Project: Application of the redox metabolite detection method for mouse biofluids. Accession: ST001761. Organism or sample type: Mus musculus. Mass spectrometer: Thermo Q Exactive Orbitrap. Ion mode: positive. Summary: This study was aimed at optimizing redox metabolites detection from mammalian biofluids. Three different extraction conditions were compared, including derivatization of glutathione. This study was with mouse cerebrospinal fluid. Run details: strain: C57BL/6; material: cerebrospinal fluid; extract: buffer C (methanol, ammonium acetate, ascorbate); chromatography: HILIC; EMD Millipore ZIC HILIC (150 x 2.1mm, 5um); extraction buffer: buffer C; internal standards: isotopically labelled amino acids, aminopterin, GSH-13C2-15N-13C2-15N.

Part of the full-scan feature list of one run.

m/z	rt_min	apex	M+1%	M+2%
686.200	8.71	2.7e4	-	-
123.080	8.71	2.6e4	-	-
124.041	8.71	2.2e4	-	-
614.481	8.71	2.2e4	-	-
184.045	8.71	2.0e4	-	-
181.028	8.74	5.0e4	-	-
403.014	8.74	4.0e4	-	-
440.913	8.74	3.9e4	-	-
164.029	8.74	3.3e4	-	-
469.017	8.74	3.1e4	-	-
203.223	8.74	3.1e4	-	-
332.999	8.74	3.0e4	-	-
193.122	8.74	2.9e4	-	-
189.148	8.74	2.7e4	-	-
237.169	8.74	2.6e4	-	-
385.064	8.74	2.4e4	-	-
213.048	8.76	5.5e4	-	-
165.051	8.76	5.5e4	-	-
78.067	8.76	4.9e4	-	-
441.112	8.76	4.6e4	-	-
110.290	8.76	4.3e4	-	-
74.097	8.76	3.9e4	-	-
252.159	8.76	3.9e4	-	-
322.999	8.76	3.6e4	-	-
138.091	8.76	3.2e4	-	-
155.118	8.76	2.7e4	-	-
425.286	8.76	2.3e4	-	-
150.128	8.76	2.3e4	-	-
227.200	8.76	2.3e4	-	-
533.387	8.76	2.1e4	-	-
572.232	8.79	6.0e4	-	-
189.037	8.79	4.4e4	-	-
176.092	8.79	3.6e4	-	-
176.080	8.79	3.2e4	-	-
101.107	8.79	3.2e4	-	-
125.038	8.79	2.5e4	-	-
111.055	8.79	2.4e4	-	-
404.236	8.79	2.1e4	-	-
176.076	8.79	1.9e4	-	-
435.012	8.81	6.4e4	-	-
165.096	8.81	4.2e4	-	-
242.985	8.81	4.0e4	-	-
390.105	8.81	3.9e4	-	-
386.146	8.81	3.2e4	-	-
225.196	8.81	3.1e4	-	-
168.138	8.81	2.8e4	-	-
224.083	8.81	2.7e4	-	-
100.024	8.81	2.5e4	-	-
169.170	8.81	2.5e4	-	-
309.226	8.81	2.5e4	-	-
395.049	8.84	7.1e4	-	-
236.977	8.84	6.7e4	-	-
157.074	8.84	5.8e4	-	-
132.070	8.84	5.1e4	-	-
125.096	8.84	3.1e4	-	-
87.044	8.84	2.6e4	-	-
233.063	8.84	2.4e4	-	-
133.083	8.84	2.2e4	-	-
397.021	8.86	6.9e4	-	-
106.086	8.86	6.8e4	-	-
412.999	8.86	6.4e4	-	-
86.060	8.86	5.7e4	-	-
555.103	8.86	4.7e4	-	-
167.092	8.86	3.3e4	-	-
180.110	8.86	2.6e4	-	-
345.056	8.86	2.2e4	-	-
571.082	8.89	7.1e4	-	-
235.969	8.89	5.9e4	-	-
405.020	8.89	5.9e4	-	-
380.972	8.89	5.3e4	-	-
107.065	8.89	5.0e4	-	-
474.004	8.89	5.0e4	-	-
465.047	8.89	5.0e4	-	-
134.081	8.89	4.9e4	-	-
117.076	8.89	4.8e4	-	-
98.984	8.89	4.4e4	-	-
318.968	8.89	3.5e4	-	-
219.026	8.89	3.4e4	-	-
335.094	8.89	3.4e4	-	-
588.023	8.89	3.2e4	-	-
246.001	8.89	3.0e4	-	-
115.075	8.89	2.8e4	-	-
215.164	8.89	2.3e4	-	-
255.145	8.91	7.5e4	-	-
403.044	8.91	7.3e4	-	-
281.012	8.91	5.2e4	-	-
280.104	8.91	3.7e4	-	-
572.045	8.91	3.5e4	-	-
365.088	8.91	3.4e4	-	-
132.036	8.91	3.2e4	-	-
175.112	8.91	3.2e4	-	-
142.086	8.91	2.7e4	-	-
399.033	8.94	5.4e4	-	-
759.220	8.94	2.6e4	-	-
431.037	8.94	2.1e4	-	-
297.039	8.96	6.2e4	-	-
144.065	8.96	5.8e4	-	-
417.042	8.96	5.7e4	-	-
390.010	8.96	3.0e4	-	-
189.050	8.96	2.8e4	-	-
381.118	8.99	6.2e4	-	-
580.044	8.99	5.6e4	-	-
405.118	8.99	2.7e4	-	-
284.079	8.99	2.6e4	-	-
251.070	8.99	2.6e4	-	-
333.086	9.01	6.8e4	-	-
198.097	9.01	6.8e4	-	-
266.087	9.01	4.0e4	-	-
389.011	9.04	7.6e4	-	-
206.066	9.04	5.7e4	-	-
324.092	9.04	4.7e4	-	-
475.037	9.04	4.1e4	-	-
747.118	9.04	4.1e4	-	-
160.120	9.04	3.6e4	-	-
252.123	9.04	2.9e4	-	-
241.043	9.04	2.2e4	-	-
559.557	9.06	7.5e4	-	-
292.972	9.06	7.1e4	-	-
348.070	9.06	6.5e4	-	-
467.548	9.06	6.2e4	-	-
272.043	9.06	6.2e4	-	-
288.021	9.06	5.2e4	-	-
128.034	9.06	4.7e4	-	-
566.060	9.06	4.5e4	-	-
645.033	9.06	4.2e4	-	-
205.057	9.06	4.1e4	-	-
733.086	9.06	3.6e4	-	-
111.117	9.06	3.4e4	-	-
418.064	9.06	3.4e4	-	-
398.049	9.06	3.2e4	-	-
170.092	9.06	3.0e4	-	-
391.047	9.06	2.9e4	-	-
219.047	9.06	2.6e4	-	-
593.041	9.09	6.9e4	-	-
439.034	9.09	6.8e4	-	-
276.039	9.09	5.4e4	-	-
456.060	9.09	5.1e4	-	-
553.065	9.09	5.0e4	-	-
453.030	9.09	4.7e4	-	-
98.984	9.09	4.5e4	-	-
217.032	9.09	4.3e4	-	-
354.975	9.09	4.2e4	-	-
233.113	9.09	3.9e4	-	-
576.038	9.09	3.8e4	-	-
218.065	9.09	3.7e4	-	-
176.055	9.09	3.7e4	-	-
424.052	9.09	3.4e4	-	-
128.018	9.09	3.3e4	-	-
226.097	9.09	3.2e4	-	-
79.021	9.09	2.7e4	-	-
185.117	9.09	2.7e4	-	-
115.039	9.11	7.1e4	-	-
430.064	9.11	6.9e4	-	-
383.064	9.11	6.8e4	-	-
751.063	9.11	5.2e4	-	-
219.061	9.11	4.7e4	-	-
97.028	9.11	4.4e4	-	-
314.011	9.11	4.1e4	-	-
201.050	9.11	4.0e4	-	-
253.179	9.11	3.9e4	-	-
619.036	9.11	3.8e4	-	-
218.995	9.11	3.3e4	-	-
317.149	9.11	3.2e4	-	-
258.045	9.11	2.8e4	-	-
741.094	9.11	2.7e4	-	-
413.037	9.11	2.5e4	-	-
131.085	9.11	2.3e4	-	-
499.046	9.14	6.3e4	-	-
759.054	9.14	5.8e4	-	-
217.129	9.14	5.6e4	-	-
304.113	9.14	5.2e4	-	-
232.996	9.14	5.0e4	-	-
486.071	9.14	4.4e4	-	-
251.046	9.14	4.3e4	-	-
417.009	9.14	4.3e4	-	-
821.064	9.14	3.6e4	-	-
612.180	9.14	3.3e4	-	-
139.075	9.14	3.3e4	-	-
448.349	9.14	2.9e4	-	-
411.032	9.16	6.5e4	-	-
560.556	9.16	6.0e4	60	-
350.528	9.16	5.7e4	-	-
326.095	9.16	5.1e4	-	-
98.984	9.16	4.9e4	-	-
432.044	9.16	4.0e4	-	-
738.133	9.16	4.0e4	-	-
216.993	9.16	3.6e4	-	-
401.010	9.16	3.4e4	-	-
550.217	9.16	2.9e4	-	-
332.999	9.16	2.8e4	-	-
123.080	9.16	2.6e4	-	-
147.096	9.19	6.8e4	-	-
735.088	9.19	5.8e4	-	-
516.032	9.19	5.7e4	-	-
130.066	9.19	5.6e4	-	-
750.058	9.19	5.3e4	-	-
222.097	9.19	4.8e4	-	-
479.031	9.19	4.5e4	-	-
172.080	9.19	4.3e4	-	-
167.154	9.19	3.9e4	-	-
478.529	9.19	2.9e4	-	-
147.064	9.21	7.7e4	-	-
559.072	9.21	5.7e4	-	-
758.219	9.21	5.3e4	-	-
240.035	9.21	4.4e4	-	-
367.149	9.21	4.3e4	-	-
274.023	9.21	3.0e4	-	-
166.097	9.21	2.9e4	-	-
214.986	9.23	6.8e4	-	-
112.039	9.23	6.5e4	-	-
569.054	9.23	4.5e4	-	-
111.055	9.23	3.7e4	-	-
336.310	9.23	3.7e4	-	-
85.052	9.23	3.6e4	-	-
390.010	9.23	3.5e4	-	-
280.162	9.23	3.4e4	-	-
394.352	9.23	3.3e4	-	-
558.049	9.23	3.1e4	-	-
121.101	9.23	2.1e4	-	-
457.157	9.26	5.5e4	-	-
189.123	9.26	5.3e4	-	-
118.068	9.26	4.4e4	-	-
685.201	9.26	3.7e4	-	-
327.252	9.26	3.4e4	-	-
173.165	9.26	3.3e4	-	-
380.336	9.26	3.2e4	-	-
124.039	9.28	3.4e4	-	-
251.070	9.28	3.3e4	-	-
289.273	9.28	2.5e4	-	-
138.055	9.31	3.8e4	-	-
345.077	9.31	3.7e4	-	-
425.994	9.31	3.7e4	-	-
197.154	9.31	3.4e4	-	-
181.122	9.31	3.1e4	-	-
115.075	9.31	2.7e4	-	-
332.999	9.31	2.6e4	-	-
98.984	9.33	6.1e4	-	-
133.061	9.33	5.9e4	-	-
361.365	9.33	4.3e4	-	-
281.012	9.33	4.3e4	-	-
120.089	9.33	3.4e4	-	-
445.119	9.33	3.3e4	-	-
116.070	9.33	3.1e4	-	-
186.149	9.33	2.8e4	-	-
116.107	9.33	1.8e4	-	-
301.998	9.36	6.7e4	-	-
223.063	9.36	4.2e4	-	-
156.138	9.36	3.0e4	-	-
330.030	9.36	2.8e4	-	-
100.024	9.36	2.7e4	-	-
471.104	9.36	2.6e4	-	-
200.172	9.36	2.3e4	-	-
195.138	9.36	2.2e4	-	-
404.024	9.36	1.8e4	-	-
289.079	9.38	6.3e4	-	-
235.969	9.38	4.8e4	-	-
589.031	9.38	4.5e4	-	-
155.042	9.38	4.3e4	-	-
611.012	9.38	4.0e4	-	-
182.190	9.38	3.8e4	-	-
340.393	9.38	3.1e4	-	-
252.123	9.38	2.8e4	-	-
138.091	9.38	2.6e4	-	-
686.199	9.38	2.1e4	-	-
380.972	9.41	5.1e4	-	-
468.389	9.41	3.3e4	-	-
346.007	9.41	3.1e4	-	-
177.013	9.41	2.9e4	-	-
220.182	9.41	2.7e4	-	-
405.299	9.41	2.2e4	-	-
256.092	9.43	7.7e4	-	-
476.394	9.43	5.8e4	-	-
183.149	9.43	4.4e4	-	-
398.982	9.43	4.3e4	-	-
493.349	9.43	3.6e4	-	-
617.030	9.43	3.4e4	-	-
358.990	9.43	2.8e4	-	-
131.118	9.43	2.5e4	-	-
277.179	9.43	2.2e4	-	-
148.025	9.46	3.6e4	-	-
305.268	9.46	3.0e4	-	-
180.159	9.46	2.8e4	-	-
588.445	9.46	2.4e4	-	-
230.140	9.46	2.4e4	-	-
482.998	9.46	2.3e4	-	-
115.123	9.46	2.0e4	-	-
404.235	9.46	2.0e4	-	-
605.026	9.48	3.3e4	-	-
633.024	9.48	3.3e4	-	-
434.004	9.48	3.0e4	-	-
583.044	9.48	2.7e4	-	-
166.107	9.48	2.5e4	-	-
240.096	9.48	2.2e4	-	-
760.218	9.48	2.1e4	-	-
154.134	9.48	2.1e4	-	-
169.170	9.48	1.8e4	-	-
250.050	9.51	5.1e4	-	-
438.378	9.51	4.2e4	-	-
435.300	9.51	4.1e4	-	-
444.331	9.51	3.5e4	-	-
231.058	9.51	3.3e4	-	-
252.159	9.51	2.6e4	-	-
472.339	9.51	2.6e4	-	-
374.062	9.51	2.4e4	-	-
355.284	9.51	2.2e4	-	-
336.310	9.51	2.1e4	-	-
278.124	9.51	2.1e4	-	-
247.226	9.51	1.9e4	-	-
106.086	9.51	1.9e4	-	-
140.126	9.51	1.8e4	-	-
384.114	9.53	5.9e4	-	-
492.404	9.53	5.2e4	-	-
521.381	9.53	4.1e4	-	-
570.456	9.53	3.5e4	-	-
301.139	9.53	3.4e4	-	-
74.099	9.53	3.0e4	-	-
600.519	9.53	3.0e4	-	-
449.366	9.53	3.0e4	-	-
428.994	9.53	2.8e4	-	-
308.279	9.53	2.5e4	-	-
298.346	9.53	2.4e4	-	-
512.415	9.53	2.3e4	-	-
123.080	9.53	2.3e4	-	-
413.017	9.53	2.1e4	-	-
431.384	9.53	2.1e4	-	-
200.201	9.53	2.0e4	-	-
422.337	9.53	1.9e4	-	-
170.165	9.53	1.8e4	-	-
170.117	9.53	1.8e4	-	-
237.018	9.53	1.8e4	-	-
186.160	9.53	1.7e4	-	-
230.006	9.56	7.3e4	-	-
277.994	9.56	4.8e4	-	-
214.180	9.56	4.1e4	-	-
416.373	9.56	4.0e4	-	-
261.120	9.56	3.6e4	-	-
190.050	9.56	3.2e4	-	-
350.326	9.56	3.1e4	-	-
145.170	9.56	2.9e4	-	-
476.321	9.56	2.2e4	-	-
213.185	9.56	2.0e4	-	-
157.086	9.56	1.8e4	-	-
425.287	9.56	1.8e4	-	-
136.064	9.58	6.2e4	-	-
249.095	9.58	5.1e4	-	-
164.128	9.58	2.3e4	-	-
665.465	9.58	2.1e4	-	-
166.046	9.58	2.0e4	-	-
278.268	9.58	2.0e4	-	-
224.083	9.58	1.9e4	-	-
132.102	9.61	2.4e4	-	-
229.043	9.61	2.2e4	-	-
140.118	9.63	2.6e4	-	-
217.107	9.63	2.6e4	-	-
649.020	9.63	1.9e4	-	-
170.129	9.66	3.4e4	-	-
169.133	9.66	3.2e4	-	-
183.138	9.66	2.2e4	-	-
141.139	9.66	2.1e4	-	-
210.087	9.66	2.0e4	-	-
144.927	9.66	2.0e4	-	-
275.257	9.66	1.5e4	-	-
150.014	9.68	4.8e4	-	-
263.073	9.68	4.6e4	-	-
448.290	9.68	3.8e4	-	-
82.014	9.68	3.7e4	-	-
252.992	9.68	3.2e4	-	-
203.223	9.68	2.6e4	-	-
125.038	9.68	2.6e4	-	-
240.142	9.68	2.4e4	-	-
198.112	9.68	2.0e4	-	-
124.112	9.68	1.6e4	-	-
202.921	9.68	1.5e4	-	-
176.055	9.68	1.4e4	-	-
110.057	9.71	7.3e4	-	-
153.071	9.71	3.4e4	-	-
185.092	9.71	3.4e4	-	-
198.038	9.71	3.4e4	-	-
124.041	9.71	2.4e4	-	-
268.190	9.71	2.2e4	-	-
159.157	9.71	2.2e4	-	-
88.039	9.71	2.2e4	-	-
400.305	9.71	2.0e4	-	-
120.089	9.73	2.1e4	-	-
236.014	9.73	1.6e4	-	-
111.092	9.76	6.4e4	-	-
258.980	9.76	4.2e4	-	-
200.164	9.76	3.4e4	-	-
236.113	9.76	3.1e4	-	-
181.008	9.76	3.0e4	-	-
126.055	9.76	2.9e4	-	-
557.246	9.76	2.5e4	-	-
79.043	9.76	2.2e4	-	-
127.087	9.76	2.1e4	-	-
196.105	9.76	1.9e4	-	-
157.170	9.76	1.8e4	-	-
220.133	9.76	1.6e4	-	-
291.068	9.76	1.3e4	-	-
141.018	9.78	4.3e4	-	-
465.376	9.78	3.9e4	-	-
